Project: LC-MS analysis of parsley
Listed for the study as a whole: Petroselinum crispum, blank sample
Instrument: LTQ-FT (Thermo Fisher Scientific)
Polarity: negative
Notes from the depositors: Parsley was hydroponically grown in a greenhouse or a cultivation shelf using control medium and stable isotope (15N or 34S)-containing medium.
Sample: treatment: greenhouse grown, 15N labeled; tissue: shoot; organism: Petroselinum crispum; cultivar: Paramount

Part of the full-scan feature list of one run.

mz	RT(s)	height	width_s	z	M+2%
445.208	3013	3.4e4	15	1	-
1127.383	3013	2.9e4	19	-	-
1117.361	3013	2.4e4	13	1	-
941.461	3013	1.9e4	15	1	-
483.201	3013	1.7e4	15	-	-
689.302	3013	1.7e4	13	1	-
565.323	3016	4.7e4	19	1	-
581.608	3016	2.9e4	17	-	-
526.217	3016	2.6e4	15	-	-
1203.363	3016	2.5e4	13	1	-
613.918	3016	2.3e4	15	-	-
903.351	3016	2.0e4	10	1	-
489.104	3016	1.7e4	25	-	-
489.198	3018	9.2e4	17	1	-
519.318	3018	3.2e4	21	1	-
1093.341	3018	2.9e4	19	1	-
1117.545	3018	2.5e4	12	1	-
1179.341	3018	2.3e4	12	1	-
911.414	3018	1.9e4	23	1	-
827.428	3018	1.6e4	27	-	-
667.318	3019	8.8e4	23	1	-
443.193	3019	6.1e4	19	1	-
1343.318	3019	2.4e4	12	1	36
653.172	3021	4.6e4	14	1	17
607.167	3021	4.5e4	12	1	-
1257.317	3021	2.0e4	12	1	-
681.371	3023	9.4e4	16	1	8
633.183	3023	5.5e4	16	1	-
999.299	3023	3.8e4	12	-	-
961.299	3025	5.8e4	13	1	-
1125.273	3025	4.7e4	10	1	-
703.282	3025	3.5e4	13	1	-
1097.408	3025	2.5e4	13	1	22
973.227	3025	2.3e4	13	1	-
613.251	3025	1.9e4	13	1	-
951.193	3025	1.8e4	11	2	-
753.391	3027	3.8e4	30	-	-
1069.247	3027	2.3e4	15	1	-
1207.279	3027	1.8e4	25	1	44
491.214	3030	8.6e4	20	-	-
1197.259	3030	7.6e4	25	1	29
1009.320	3030	4.7e4	11	1	-
581.640	3030	3.1e4	11	-	-
526.248	3030	2.8e4	19	-	-
650.067	3030	2.6e4	12	-	-
613.954	3030	2.6e4	19	-	-
1051.200	3030	2.3e4	19	1	-
1035.144	3030	2.3e4	21	-	-
885.174	3030	2.1e4	19	2	-
1071.320	3032	5.2e4	23	1	21
481.172	3032	4.9e4	19	1	-
999.281	3032	3.1e4	12	1	-
373.187	3032	2.8e4	19	-	-
565.214	3032	2.7e4	19	1	-
811.437	3032	2.0e4	21	1	-
552.557	3032	1.9e4	23	-	-
1105.085	3032	1.9e4	13	-	-
480.485	3032	1.8e4	25	-	-
939.314	3034	8.7e4	16	1	18
563.105	3034	6.9e4	25	1	-
1360.280	3034	4.9e4	17	2	-
1144.228	3034	4.8e4	14	2	-
421.208	3034	4.6e4	14	1	-
1035.248	3034	2.5e4	19	1	-
699.178	3034	2.5e4	23	1	-
991.217	3034	2.2e4	17	1	-
842.173	3034	2.0e4	23	1	-
1083.319	3034	1.9e4	12	1	-
1101.226	3034	1.9e4	17	2	-
311.056	3037	9.2e4	21	1	-
1403.280	3037	4.8e4	17	2	-
581.619	3037	3.5e4	16	-	-
650.043	3037	2.9e4	39	-	-
526.227	3037	2.8e4	27	-	-
1381.291	3037	2.8e4	24	-	-
613.929	3037	2.5e4	31	-	-
690.669	3037	2.4e4	37	-	-
736.709	3037	2.2e4	28	-	-
739.187	3037	2.1e4	21	1	-
552.537	3037	1.8e4	37	-	-
1036.148	3037	1.7e4	21	1	-
269.049	3037	1.7e4	21	-	-
207.048	3037	1.7e4	14	-	-
1093.246	3039	4.7e4	14	1	18
617.152	3039	2.5e4	25	-	-
1381.312	3039	2.4e4	31	-	-
1418.286	3039	1.9e4	12	2	-
1199.478	3039	1.8e4	25	1	-
615.076	3039	1.7e4	25	-	-
975.316	3042	4.9e4	16	1	22
435.224	3042	1.8e4	13	-	-
953.330	3044	3.9e4	11	1	-
963.315	3044	2.4e4	13	1	-
481.230	3044	2.3e4	13	1	-
480.466	3044	2.0e4	20	-	-
611.256	3046	6.8e4	15	1	-
1019.268	3046	4.3e4	13	1	26
1033.283	3046	2.9e4	10	1	-
531.152	3046	2.8e4	22	1	-
650.060	3046	2.2e4	8	-	-
